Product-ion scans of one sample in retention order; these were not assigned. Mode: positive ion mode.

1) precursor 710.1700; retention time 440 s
(133.085, 999)
(177.111, 727)
(221.139, 450)
(124.079, 387)
(155.099, 277)
(146.093, 273)
(102.067, 267)
(243.152, 227)
(265.164, 227)
(188.103, 200)
(232.129, 179)
(166.089, 179)
(144.076, 171)
(168.108, 168)
(199.125, 161)
(117.090, 142)
(254.142, 132)
(287.177, 129)
(134.088, 79)
(309.190, 76)
(113.059, 75)
(131.069, 74)
(481.371, 72)
(161.119, 68)
(219.122, 68)
(178.114, 64)
(212.133, 63)
(111.074, 61)
(353.215, 53)
(190.119, 50)
(210.116, 49)
(280.155, 48)
(159.101, 47)
(221.119, 47)
(173.098, 44)
(250.824, 44)

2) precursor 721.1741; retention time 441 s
(133.086, 999)
(177.112, 837)
(124.080, 505)
(146.094, 328)
(221.140, 303)
(102.066, 293)
(265.165, 275)
(210.116, 263)
(155.099, 252)
(168.107, 252)
(188.103, 250)
(166.090, 216)
(243.151, 182)
(144.078, 181)
(232.128, 179)
(190.120, 163)
(117.091, 144)
(309.191, 136)
(254.142, 117)
(441.295, 106)
(131.070, 105)
(134.089, 103)
(199.125, 88)
(161.117, 80)
(178.117, 75)
(353.218, 74)
(320.180, 66)
(235.121, 65)
(276.157, 63)
(235.793, 62)
(257.819, 59)
(442.304, 53)
(164.096, 51)
(175.094, 51)
(191.769, 51)
(287.182, 49)

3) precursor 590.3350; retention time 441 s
(133.085, 999)
(177.112, 659)
(124.080, 572)
(102.066, 520)
(146.093, 447)
(155.099, 370)
(221.139, 344)
(199.125, 311)
(168.107, 270)
(166.090, 201)
(188.103, 173)
(144.077, 173)
(265.164, 166)
(243.151, 132)
(190.120, 112)
(117.090, 110)
(210.116, 96)
(232.130, 95)
(254.142, 93)
(134.088, 84)
(175.097, 69)
(309.191, 60)
(212.133, 55)
(111.072, 53)
(131.070, 53)
(279.840, 51)
(276.154, 47)
(178.115, 46)
(219.123, 42)
(301.842, 41)
(193.110, 32)
(279.819, 30)
(298.167, 30)
(113.058, 29)
(235.794, 27)
(397.243, 26)

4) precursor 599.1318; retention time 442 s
(133.085, 999)
(177.112, 625)
(124.080, 499)
(102.067, 411)
(146.093, 326)
(155.099, 316)
(221.138, 280)
(199.126, 248)
(168.107, 197)
(243.151, 144)
(188.103, 128)
(166.090, 127)
(265.165, 126)
(144.076, 123)
(210.116, 88)
(595.331, 84)
(117.090, 83)
(190.119, 78)
(309.190, 74)
(595.664, 70)
(175.096, 63)
(254.142, 58)
(131.069, 58)
(232.130, 56)
(134.089, 52)
(212.133, 47)
(111.072, 42)
(178.115, 42)
(596.002, 40)
(298.169, 32)
(276.157, 32)
(287.175, 29)
(193.110, 29)
(353.217, 28)
(219.122, 25)
(279.840, 22)

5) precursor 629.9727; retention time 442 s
(133.085, 999)
(177.112, 687)
(124.080, 542)
(102.066, 413)
(146.093, 410)
(221.139, 342)
(155.099, 322)
(199.125, 226)
(168.107, 208)
(144.076, 173)
(265.164, 171)
(166.090, 170)
(243.151, 158)
(188.103, 140)
(210.116, 111)
(232.129, 100)
(190.119, 97)
(117.090, 91)
(254.143, 79)
(309.190, 75)
(131.070, 67)
(134.089, 64)
(212.134, 60)
(276.156, 52)
(175.097, 49)
(353.217, 47)
(178.116, 40)
(235.792, 31)
(113.059, 30)
(279.820, 30)
(279.839, 30)
(287.174, 29)
(111.072, 27)
(397.243, 26)
(298.168, 26)
(219.124, 26)

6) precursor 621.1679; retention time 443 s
(133.085, 999)
(177.112, 694)
(124.080, 524)
(102.066, 438)
(146.093, 406)
(221.138, 381)
(155.098, 340)
(168.107, 242)
(199.125, 240)
(243.151, 185)
(265.164, 185)
(188.103, 167)
(144.076, 142)
(190.120, 134)
(166.090, 116)
(117.090, 107)
(210.115, 82)
(232.130, 82)
(309.191, 78)
(131.070, 78)
(254.143, 67)
(134.089, 59)
(175.097, 55)
(353.218, 52)
(212.133, 46)
(276.156, 45)
(111.072, 42)
(235.793, 39)
(287.174, 38)
(279.839, 36)
(113.059, 30)
(178.116, 28)
(219.124, 28)
(193.111, 26)
(279.818, 24)
(115.074, 23)

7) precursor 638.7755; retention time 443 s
(133.085, 999)
(177.112, 713)
(124.080, 526)
(102.066, 435)
(146.093, 391)
(221.138, 367)
(155.099, 288)
(199.125, 250)
(168.107, 225)
(166.090, 178)
(144.076, 169)
(265.164, 165)
(243.151, 143)
(188.103, 125)
(190.120, 121)
(210.116, 106)
(117.091, 90)
(309.191, 86)
(232.130, 78)
(131.069, 74)
(134.088, 68)
(212.133, 65)
(254.143, 59)
(175.096, 57)
(276.155, 43)
(221.118, 42)
(287.175, 41)
(178.116, 40)
(111.072, 34)
(353.216, 32)
(113.059, 32)
(235.792, 31)
(219.123, 29)
(279.841, 29)
(279.819, 28)
(193.112, 26)

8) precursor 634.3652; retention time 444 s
(133.085, 999)
(177.112, 693)
(124.080, 477)
(102.066, 452)
(146.093, 372)
(221.139, 331)
(155.098, 331)
(199.125, 257)
(168.107, 238)
(166.090, 187)
(243.151, 185)
(144.077, 156)
(265.164, 141)
(190.120, 121)
(188.103, 106)
(117.090, 105)
(232.129, 84)
(210.115, 80)
(254.142, 74)
(134.089, 74)
(131.069, 71)
(309.192, 70)
(212.133, 68)
(175.097, 54)
(178.115, 50)
(287.176, 42)
(235.793, 39)
(279.840, 35)
(276.156, 34)
(353.217, 32)
(219.122, 27)
(235.813, 27)
(113.059, 26)
(191.767, 26)
(111.072, 24)
(298.169, 23)

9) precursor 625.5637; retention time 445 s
(133.085, 999)
(177.112, 731)
(124.080, 572)
(102.066, 513)
(146.093, 362)
(221.138, 345)
(155.099, 308)
(199.125, 281)
(168.107, 229)
(243.151, 175)
(166.090, 167)
(265.165, 149)
(144.076, 136)
(188.103, 135)
(117.090, 102)
(210.116, 95)
(131.069, 93)
(232.129, 90)
(254.142, 87)
(190.120, 68)
(134.089, 56)
(309.189, 54)
(353.216, 46)
(175.096, 43)
(287.173, 41)
(623.360, 39)
(342.202, 38)
(212.132, 34)
(178.115, 33)
(193.111, 33)
(235.793, 33)
(279.822, 32)
(201.112, 32)
(219.122, 30)
(298.168, 30)
(397.240, 26)

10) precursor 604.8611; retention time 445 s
(133.085, 999)
(124.080, 530)
(102.066, 517)
(177.112, 474)
(155.098, 349)
(146.094, 287)
(221.138, 199)
(144.076, 196)
(168.106, 181)
(199.125, 164)
(166.090, 151)
(604.866, 110)
(188.104, 108)
(117.090, 90)
(232.130, 81)
(190.119, 79)
(258.145, 71)
(131.070, 69)
(134.089, 66)
(243.151, 61)
(210.116, 60)
(265.164, 55)
(254.144, 42)
(276.155, 41)
(175.096, 41)
(371.229, 38)
(309.191, 38)
(212.132, 35)
(178.117, 31)
(329.184, 31)
(222.143, 29)
(219.124, 26)
(590.865, 25)
(159.102, 24)
(595.863, 23)
(115.074, 22)

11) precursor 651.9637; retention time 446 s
(133.085, 999)
(177.112, 631)
(124.080, 449)
(102.066, 378)
(146.093, 343)
(155.098, 295)
(221.139, 292)
(199.125, 260)
(168.107, 193)
(243.151, 171)
(265.164, 151)
(144.077, 124)
(166.090, 116)
(188.103, 115)
(117.090, 101)
(190.120, 95)
(232.130, 83)
(210.116, 79)
(134.088, 76)
(309.191, 63)
(131.070, 61)
(212.132, 59)
(178.115, 59)
(254.143, 59)
(175.097, 50)
(113.059, 49)
(353.217, 46)
(219.122, 44)
(287.175, 43)
(279.838, 41)
(276.155, 40)
(111.072, 34)
(235.792, 32)
(222.141, 29)
(221.116, 29)
(193.110, 26)

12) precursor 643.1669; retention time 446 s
(133.085, 999)
(177.112, 630)
(124.080, 418)
(102.066, 392)
(146.093, 323)
(155.098, 300)
(221.138, 268)
(199.125, 243)
(168.107, 229)
(166.090, 221)
(144.077, 185)
(265.165, 162)
(210.116, 145)
(188.102, 135)
(190.120, 132)
(117.090, 128)
(243.152, 118)
(232.129, 102)
(639.690, 90)
(639.357, 81)
(309.191, 77)
(254.142, 74)
(131.070, 66)
(640.028, 59)
(212.133, 50)
(287.173, 48)
(178.115, 45)
(235.793, 45)
(134.088, 43)
(276.157, 41)
(219.122, 36)
(323.846, 35)
(298.171, 34)
(113.059, 34)
(353.216, 34)
(640.360, 32)

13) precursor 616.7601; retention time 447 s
(133.086, 999)
(177.112, 610)
(124.080, 573)
(102.066, 528)
(146.093, 446)
(221.138, 366)
(155.098, 268)
(199.125, 237)
(166.090, 213)
(168.107, 191)
(265.165, 166)
(188.102, 151)
(190.120, 129)
(232.128, 125)
(117.090, 125)
(144.076, 119)
(210.116, 116)
(309.190, 97)
(254.142, 69)
(243.151, 66)
(276.154, 63)
(406.698, 52)
(175.096, 51)
(287.172, 51)
(131.070, 45)
(228.144, 45)
(298.169, 44)
(134.088, 43)
(193.111, 42)
(212.133, 42)
(178.115, 37)
(234.146, 34)
(245.139, 31)
(250.158, 30)
(316.851, 29)
(279.828, 27)

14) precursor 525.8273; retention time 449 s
(133.085, 999)
(525.832, 752)
(124.079, 661)
(102.066, 654)
(177.112, 489)
(146.093, 312)
(144.076, 299)
(168.107, 272)
(166.090, 228)
(155.099, 192)
(221.138, 166)
(199.125, 159)
(185.165, 128)
(188.103, 118)
(213.159, 114)
(511.836, 104)
(329.181, 96)
(190.120, 92)
(187.107, 90)
(469.289, 90)
(117.091, 80)
(143.079, 71)
(512.338, 71)
(469.791, 70)
(516.828, 64)
(210.116, 63)
(428.249, 63)
(477.304, 62)
(440.796, 58)
(134.088, 53)
(232.129, 53)
(476.301, 52)
(460.288, 43)
(462.298, 43)
(187.143, 43)
(111.072, 42)

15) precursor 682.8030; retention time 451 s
(133.086, 999)
(177.112, 878)
(124.080, 467)
(146.093, 466)
(102.066, 341)
(144.076, 318)
(155.099, 303)
(221.139, 268)
(199.125, 244)
(168.107, 228)
(166.090, 219)
(188.103, 198)
(265.165, 178)
(210.116, 175)
(243.151, 168)
(190.119, 118)
(117.090, 116)
(232.129, 114)
(254.142, 103)
(131.070, 92)
(235.792, 85)
(309.191, 80)
(265.144, 73)
(175.097, 65)
(353.218, 63)
(212.133, 62)
(367.135, 61)
(287.173, 59)
(276.154, 55)
(178.115, 54)
(342.202, 53)
(113.060, 45)
(173.097, 44)
(279.819, 44)
(219.119, 39)
(211.114, 38)

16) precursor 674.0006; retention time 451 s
(133.085, 999)
(177.112, 711)
(124.080, 439)
(102.066, 339)
(221.138, 307)
(155.099, 273)
(146.093, 224)
(168.107, 220)
(199.126, 212)
(188.104, 211)
(342.202, 208)
(265.165, 196)
(166.090, 196)
(243.151, 172)
(144.076, 156)
(473.243, 136)
(329.182, 129)
(670.876, 125)
(254.142, 125)
(190.121, 119)
(671.881, 112)
(117.090, 108)
(671.377, 106)
(672.384, 95)
(210.117, 94)
(232.130, 86)
(343.203, 86)
(309.190, 84)
(131.070, 79)
(212.132, 73)
(586.331, 66)
(175.096, 62)
(287.173, 61)
(442.267, 60)
(276.156, 59)
(225.124, 53)

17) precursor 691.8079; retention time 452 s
(133.085, 999)
(177.112, 636)
(124.080, 480)
(102.066, 366)
(146.093, 320)
(221.138, 304)
(155.098, 280)
(144.076, 257)
(168.107, 243)
(188.104, 234)
(199.126, 233)
(166.089, 213)
(232.129, 173)
(265.164, 165)
(117.090, 145)
(131.070, 119)
(243.151, 115)
(210.117, 114)
(367.136, 83)
(254.143, 79)
(113.059, 71)
(190.121, 68)
(212.133, 61)
(134.089, 61)
(690.189, 57)
(235.794, 56)
(309.190, 55)
(276.155, 51)
(193.112, 48)
(298.167, 43)
(302.176, 43)
(353.216, 42)
(225.790, 41)
(175.098, 36)
(280.155, 36)
(178.116, 36)

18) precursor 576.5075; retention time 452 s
(133.085, 999)
(177.112, 586)
(124.080, 562)
(102.066, 504)
(146.093, 360)
(155.098, 314)
(221.138, 258)
(168.107, 175)
(144.076, 154)
(199.125, 138)
(188.103, 127)
(166.090, 118)
(190.120, 112)
(243.151, 97)
(265.165, 89)
(117.090, 87)
(210.116, 78)
(232.128, 68)
(131.070, 65)
(309.193, 50)
(134.088, 49)
(254.142, 48)
(212.133, 45)
(276.157, 44)
(111.071, 39)
(178.115, 39)
(175.095, 38)
(219.122, 32)
(193.111, 30)
(353.216, 29)
(235.815, 24)
(207.786, 24)
(147.097, 23)
(234.146, 23)
(222.140, 22)
(206.133, 22)

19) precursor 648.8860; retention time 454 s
(133.085, 999)
(124.080, 571)
(177.112, 490)
(102.066, 487)
(328.187, 390)
(146.093, 370)
(441.270, 266)
(329.184, 264)
(166.090, 203)
(144.076, 200)
(188.103, 199)
(155.098, 196)
(221.138, 191)
(168.107, 184)
(210.116, 136)
(187.108, 117)
(300.192, 110)
(199.126, 96)
(232.129, 93)
(254.143, 92)
(190.119, 90)
(117.090, 89)
(554.353, 85)
(428.250, 83)
(265.165, 79)
(134.089, 67)
(442.275, 66)
(642.381, 64)
(221.119, 59)
(211.108, 56)
(243.151, 55)
(129.101, 53)
(131.070, 49)
(330.184, 46)
(276.155, 45)
(191.768, 42)

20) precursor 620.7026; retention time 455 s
(133.085, 999)
(177.112, 651)
(124.080, 484)
(102.066, 463)
(146.093, 385)
(221.139, 292)
(155.098, 285)
(168.107, 229)
(199.125, 225)
(144.076, 175)
(265.164, 170)
(188.102, 154)
(166.089, 131)
(243.152, 111)
(190.120, 110)
(210.116, 107)
(232.130, 101)
(117.091, 97)
(134.088, 67)
(309.191, 65)
(254.142, 62)
(175.097, 60)
(131.070, 59)
(178.116, 54)
(212.134, 48)
(287.175, 44)
(276.156, 31)
(279.838, 31)
(115.075, 30)
(113.059, 29)
(207.787, 29)
(193.111, 28)
(222.141, 26)
(235.815, 26)
(219.121, 25)
(235.794, 24)

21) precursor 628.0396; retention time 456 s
(133.085, 999)
(177.113, 671)
(124.080, 494)
(146.093, 393)
(102.066, 391)
(155.099, 269)
(199.125, 258)
(221.138, 227)
(168.107, 204)
(166.090, 151)
(243.151, 148)
(265.165, 143)
(144.076, 139)
(190.119, 114)
(210.116, 113)
(117.090, 107)
(188.103, 106)
(232.129, 75)
(212.134, 73)
(254.144, 68)
(309.191, 68)
(131.069, 65)
(175.097, 51)
(134.089, 50)
(276.154, 49)
(353.216, 40)
(111.072, 40)
(178.116, 38)
(279.821, 31)
(287.173, 29)
(331.196, 29)
(367.137, 28)
(193.111, 26)
(113.058, 24)
(235.793, 24)
(161.118, 23)

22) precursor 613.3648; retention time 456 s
(133.085, 999)
(124.080, 626)
(177.112, 609)
(102.066, 451)
(146.093, 419)
(155.099, 283)
(221.138, 266)
(168.107, 224)
(144.076, 191)
(199.125, 175)
(166.090, 153)
(265.164, 142)
(188.104, 124)
(243.151, 115)
(190.120, 105)
(117.090, 91)
(210.117, 79)
(232.129, 70)
(131.070, 69)
(254.143, 60)
(175.095, 44)
(309.190, 43)
(173.093, 39)
(111.072, 39)
(272.162, 38)
(257.816, 34)
(134.089, 34)
(212.134, 32)
(221.116, 32)
(298.171, 32)
(178.117, 30)
(276.156, 29)
(287.174, 29)
(207.787, 27)
(603.371, 27)
(193.112, 26)

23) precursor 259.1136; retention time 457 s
(170.060, 999)
(191.084, 596)
(192.091, 541)
(134.956, 536)
(220.089, 505)
(105.067, 421)
(198.050, 307)
(184.067, 289)
(175.031, 271)
(103.053, 265)
(120.939, 259)
(129.100, 259)
(173.069, 259)
(97.099, 235)
(101.949, 217)
(155.061, 217)
(212.075, 217)
(121.100, 211)
(148.986, 205)
(179.964, 205)
(104.051, 199)
(176.016, 199)
(202.078, 199)
(241.129, 199)
(166.078, 193)
(242.096, 193)
(170.084, 187)
(133.074, 180)
(135.050, 180)
(211.054, 180)
(102.928, 175)
(119.001, 175)
(120.995, 175)
(167.072, 175)
(163.051, 169)
(165.071, 169)

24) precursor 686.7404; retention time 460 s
(133.085, 999)
(102.067, 599)
(124.080, 506)
(177.112, 398)
(146.093, 299)
(144.077, 232)
(253.155, 218)
(155.099, 189)
(166.090, 186)
(329.182, 152)
(221.139, 136)
(370.233, 131)
(168.107, 115)
(345.177, 107)
(187.108, 102)
(188.104, 101)
(210.116, 101)
(390.201, 99)
(273.124, 97)
(203.103, 90)
(117.090, 90)
(232.129, 90)
(271.165, 86)
(291.133, 81)
(199.125, 78)
(143.118, 71)
(131.070, 63)
(254.145, 59)
(501.273, 57)
(342.238, 55)
(182.119, 55)
(190.119, 53)
(134.088, 47)
(444.246, 46)
(113.059, 42)
(428.251, 39)

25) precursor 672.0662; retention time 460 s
(133.085, 999)
(102.066, 628)
(124.080, 572)
(177.112, 375)
(146.093, 326)
(144.076, 234)
(166.090, 172)
(188.104, 120)
(329.183, 104)
(210.116, 102)
(168.107, 94)
(117.090, 87)
(155.098, 86)
(187.108, 77)
(221.140, 77)
(370.234, 74)
(131.070, 70)
(190.121, 66)
(232.130, 60)
(111.072, 56)
(199.124, 54)
(253.156, 52)
(367.133, 52)
(254.141, 50)
(115.075, 48)
(225.123, 48)
(182.117, 41)
(668.370, 41)
(134.088, 40)
(151.084, 39)
(178.115, 38)
(221.121, 37)
(501.270, 37)
(342.240, 34)
(271.166, 33)
(212.134, 32)

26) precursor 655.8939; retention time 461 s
(133.085, 999)
(342.203, 757)
(102.066, 690)
(225.124, 636)
(124.080, 559)
(329.182, 557)
(177.112, 450)
(187.107, 442)
(243.133, 343)
(146.093, 334)
(314.208, 297)
(455.286, 238)
(144.076, 210)
(428.250, 178)
(154.086, 167)
(298.177, 149)
(343.206, 144)
(166.090, 133)
(143.117, 127)
(330.185, 127)
(258.144, 118)
(155.098, 114)
(199.124, 94)
(456.290, 85)
(171.113, 83)
(221.138, 81)
(188.104, 79)
(168.107, 77)
(226.126, 76)
(117.090, 74)
(175.096, 74)
(197.128, 71)
(134.089, 70)
(131.069, 70)
(143.080, 70)
(316.187, 64)

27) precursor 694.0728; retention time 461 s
(133.085, 999)
(102.066, 551)
(124.080, 444)
(177.113, 338)
(146.093, 308)
(144.077, 235)
(155.099, 209)
(166.090, 165)
(168.107, 149)
(117.090, 131)
(188.102, 108)
(221.138, 98)
(210.115, 92)
(131.070, 81)
(232.129, 71)
(175.097, 61)
(115.075, 57)
(190.120, 50)
(235.793, 46)
(254.144, 45)
(199.124, 44)
(134.090, 37)
(265.145, 36)
(690.858, 33)
(253.156, 32)
(149.085, 31)
(111.072, 29)
(265.163, 29)
(178.115, 25)
(159.104, 25)
(199.095, 25)
(173.098, 23)
(419.225, 23)
(151.084, 23)
(219.123, 23)
(195.111, 22)

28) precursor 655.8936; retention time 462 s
(133.085, 999)
(177.112, 560)
(342.202, 490)
(102.066, 468)
(124.080, 455)
(146.093, 329)
(144.076, 313)
(166.090, 294)
(329.182, 279)
(455.286, 250)
(155.098, 220)
(188.103, 209)
(221.138, 194)
(243.134, 185)
(225.123, 176)
(199.126, 160)
(168.106, 156)
(187.108, 132)
(254.142, 132)
(314.208, 131)
(117.090, 125)
(568.370, 115)
(232.129, 113)
(190.119, 103)
(210.117, 95)
(343.204, 90)
(456.289, 77)
(265.165, 77)
(131.069, 76)
(428.251, 74)
(178.115, 69)
(655.901, 64)
(570.357, 63)
(279.820, 59)
(276.156, 58)
(212.135, 50)

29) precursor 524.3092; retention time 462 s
(133.086, 999)
(102.066, 772)
(147.112, 759)
(524.315, 605)
(246.185, 599)
(124.080, 495)
(177.112, 367)
(130.086, 324)
(146.093, 311)
(144.076, 247)
(104.052, 233)
(129.101, 200)
(155.099, 146)
(168.107, 133)
(117.090, 123)
(166.089, 121)
(247.189, 110)
(221.139, 98)
(211.147, 89)
(302.212, 76)
(134.089, 75)
(131.086, 70)
(188.103, 70)
(148.114, 67)
(115.075, 62)
(229.160, 56)
(131.070, 49)
(113.060, 47)
(210.115, 46)
(278.153, 46)
(199.125, 42)
(232.130, 42)
(111.071, 40)
(190.121, 38)
(178.116, 37)
(117.068, 36)

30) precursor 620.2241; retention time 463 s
(133.085, 999)
(102.066, 821)
(124.080, 608)
(177.112, 426)
(146.093, 360)
(144.077, 178)
(166.090, 169)
(155.099, 165)
(188.103, 110)
(117.090, 105)
(168.107, 104)
(221.139, 85)
(232.131, 78)
(131.070, 70)
(111.072, 59)
(134.088, 56)
(199.125, 55)
(210.116, 47)
(113.059, 42)
(175.096, 38)
(115.074, 34)
(265.163, 31)
(254.143, 27)
(190.121, 26)
(159.100, 26)
(122.063, 25)
(158.093, 25)
(129.102, 25)
(193.112, 23)
(201.112, 23)
(356.218, 23)
(178.115, 21)

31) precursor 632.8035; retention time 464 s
(133.085, 999)
(102.066, 688)
(124.080, 620)
(177.112, 426)
(146.093, 376)
(144.077, 235)
(155.098, 180)
(117.090, 161)
(166.089, 147)
(168.107, 122)
(221.139, 116)
(188.103, 72)
(190.120, 67)
(199.125, 66)
(134.089, 64)
(131.070, 61)
(232.131, 51)
(113.059, 49)
(111.072, 43)
(210.116, 43)
(175.095, 39)
(115.075, 37)
(254.145, 28)
(265.164, 27)
(149.085, 26)
(221.116, 26)
(180.106, 26)
(243.151, 24)
(207.789, 23)
(235.792, 23)
(178.117, 23)
(212.132, 20)
(193.112, 20)

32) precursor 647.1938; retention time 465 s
(133.085, 999)
(177.112, 642)
(124.080, 480)
(102.066, 418)
(146.093, 372)
(221.139, 289)
(155.098, 228)
(199.125, 198)
(168.107, 190)
(117.090, 152)
(190.120, 146)
(265.164, 144)
(188.103, 137)
(166.090, 137)
(144.076, 131)
(243.152, 119)
(210.116, 97)
(232.129, 95)
(134.089, 69)
(309.189, 67)
(212.133, 64)
(175.096, 60)
(254.143, 54)
(131.069, 52)
(645.340, 45)
(276.155, 44)
(113.059, 36)
(201.110, 36)
(287.175, 35)
(178.116, 35)
(353.217, 33)
(111.072, 31)
(643.416, 27)
(115.075, 26)
(219.123, 25)
(279.821, 24)

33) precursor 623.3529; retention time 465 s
(133.085, 999)
(102.066, 760)
(124.080, 703)
(177.112, 370)
(146.093, 349)
(232.130, 301)
(144.076, 189)
(166.090, 168)
(168.107, 162)
(155.099, 152)
(356.218, 135)
(239.139, 131)
(328.223, 116)
(221.138, 115)
(131.069, 98)
(188.104, 96)
(331.198, 87)
(129.102, 86)
(210.116, 75)
(298.175, 73)
(143.082, 70)
(161.093, 69)
(182.118, 67)
(190.120, 66)
(134.089, 63)
(117.091, 61)
(487.258, 60)
(199.124, 57)
(104.052, 46)
(257.150, 44)
(357.220, 42)
(114.054, 40)
(172.132, 39)
(157.097, 36)
(217.138, 35)
(178.116, 34)

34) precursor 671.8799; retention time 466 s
(133.085, 999)
(356.218, 751)
(177.112, 563)
(329.182, 526)
(124.080, 491)
(102.067, 404)
(146.093, 377)
(487.258, 315)
(187.108, 237)
(328.223, 230)
(155.099, 224)
(144.076, 221)
(221.139, 220)
(428.251, 201)
(129.101, 187)
(117.090, 170)
(166.090, 167)
(239.139, 167)
(642.380, 153)
(188.104, 151)
(168.107, 146)
(199.125, 142)
(357.221, 126)
(600.341, 116)
(330.186, 110)
(200.128, 97)
(243.152, 85)
(131.069, 83)
(190.120, 82)
(572.327, 79)
(488.261, 77)
(232.129, 76)
(257.150, 76)
(258.146, 74)
(210.117, 73)
(265.164, 70)

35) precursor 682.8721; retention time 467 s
(133.085, 999)
(102.066, 649)
(124.080, 457)
(177.112, 433)
(144.076, 299)
(146.093, 272)
(166.090, 265)
(187.107, 193)
(117.090, 192)
(188.104, 168)
(155.099, 147)
(356.218, 125)
(168.107, 108)
(221.139, 104)
(129.101, 95)
(210.116, 92)
(239.139, 86)
(190.120, 79)
(131.070, 70)
(328.224, 70)
(134.088, 66)
(199.125, 65)
(175.096, 59)
(351.165, 52)
(329.183, 51)
(172.133, 50)
(232.128, 49)
(182.119, 49)
(682.869, 48)
(200.130, 47)
(111.072, 47)
(265.165, 44)
(450.234, 43)
(113.059, 43)
(487.260, 42)
(257.149, 42)

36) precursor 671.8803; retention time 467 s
(356.218, 999)
(133.085, 796)
(329.182, 726)
(487.259, 502)
(177.112, 379)
(124.080, 377)
(187.108, 342)
(328.224, 310)
(102.066, 308)
(428.250, 287)
(642.382, 242)
(129.101, 230)
(146.093, 221)
(357.221, 193)
(239.139, 185)
(221.138, 180)
(155.098, 164)
(600.342, 159)
(330.184, 139)
(168.107, 135)
(488.261, 134)
(166.090, 130)
(199.126, 121)
(200.128, 114)
(144.077, 111)
(257.149, 104)
(572.328, 103)
(671.886, 95)
(117.090, 95)
(572.830, 89)
(188.105, 88)
(258.146, 87)
(265.164, 87)
(210.116, 74)
(243.152, 73)
(541.334, 73)

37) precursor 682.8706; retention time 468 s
(133.085, 999)
(124.080, 561)
(177.112, 524)
(102.066, 392)
(146.093, 381)
(166.090, 244)
(144.076, 235)
(221.138, 219)
(155.099, 213)
(168.107, 179)
(199.126, 177)
(682.873, 167)
(117.091, 135)
(188.103, 132)
(356.219, 108)
(187.109, 98)
(210.116, 93)
(190.120, 84)
(265.165, 83)
(232.130, 81)
(239.140, 65)
(131.070, 59)
(329.183, 58)
(351.164, 58)
(254.142, 56)
(134.089, 55)
(243.150, 55)
(212.134, 55)
(328.222, 48)
(309.192, 48)
(129.102, 46)
(178.116, 45)
(583.315, 45)
(487.258, 41)
(200.129, 40)
(265.144, 37)

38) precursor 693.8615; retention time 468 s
(133.085, 999)
(102.066, 480)
(124.080, 473)
(177.112, 417)
(693.867, 368)
(146.093, 320)
(690.859, 260)
(144.076, 250)
(691.360, 208)
(155.098, 197)
(117.090, 161)
(188.104, 139)
(166.090, 125)
(221.138, 107)
(691.860, 98)
(131.070, 96)
(168.106, 82)
(232.129, 75)
(210.116, 73)
(199.126, 73)
(190.120, 72)
(134.089, 64)
(111.072, 54)
(113.059, 54)
(254.142, 52)
(692.357, 49)
(175.096, 36)
(178.116, 35)
(265.165, 30)
(159.102, 30)
(115.076, 29)
(182.117, 28)
(187.109, 27)
(243.122, 26)
(200.128, 25)
(356.217, 23)

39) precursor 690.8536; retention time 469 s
(133.085, 999)
(102.066, 667)
(124.080, 543)
(177.112, 502)
(146.093, 292)
(690.860, 273)
(166.090, 197)
(144.076, 168)
(188.103, 141)
(155.098, 136)
(117.090, 124)
(168.107, 103)
(232.129, 94)
(131.069, 90)
(221.138, 83)
(210.117, 73)
(115.075, 60)
(199.124, 58)
(113.059, 57)
(134.089, 52)
(254.144, 47)
(212.132, 44)
(175.097, 42)
(111.072, 38)
(668.851, 36)
(193.110, 35)
(279.818, 32)
(129.101, 30)
(182.119, 29)
(245.137, 29)
(161.118, 29)
(190.120, 28)
(243.151, 28)
(265.165, 26)
(149.085, 26)
(309.188, 24)

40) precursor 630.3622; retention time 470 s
(133.085, 999)
(124.080, 569)
(102.066, 524)
(177.112, 520)
(146.093, 322)
(232.130, 260)
(155.099, 251)
(370.233, 240)
(166.090, 222)
(144.076, 220)
(168.107, 184)
(221.139, 179)
(253.155, 173)
(117.090, 166)
(188.103, 157)
(199.125, 144)
(210.117, 109)
(190.120, 103)
(271.165, 99)
(501.275, 82)
(342.238, 75)
(331.198, 70)
(254.143, 68)
(131.070, 67)
(134.089, 58)
(265.165, 57)
(175.097, 55)
(243.152, 52)
(545.330, 45)
(371.236, 45)
(235.793, 44)
(178.115, 42)
(113.059, 41)
(111.072, 39)
(219.124, 39)
(530.806, 38)

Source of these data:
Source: Photorhabdus or Xenorhabdus
Instrument: impact
Study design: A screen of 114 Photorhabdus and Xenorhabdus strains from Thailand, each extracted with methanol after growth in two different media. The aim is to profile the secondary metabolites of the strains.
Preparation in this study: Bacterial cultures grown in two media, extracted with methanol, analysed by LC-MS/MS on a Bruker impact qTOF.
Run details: method: Bruker impact qTOF LC-MS/MS; material: bacterial culture extract; extract: methanol
Title: PhotoXeno Thai screen
Keywords: Thailand, Bacteria, Xenorhabdus, Photorhabdus
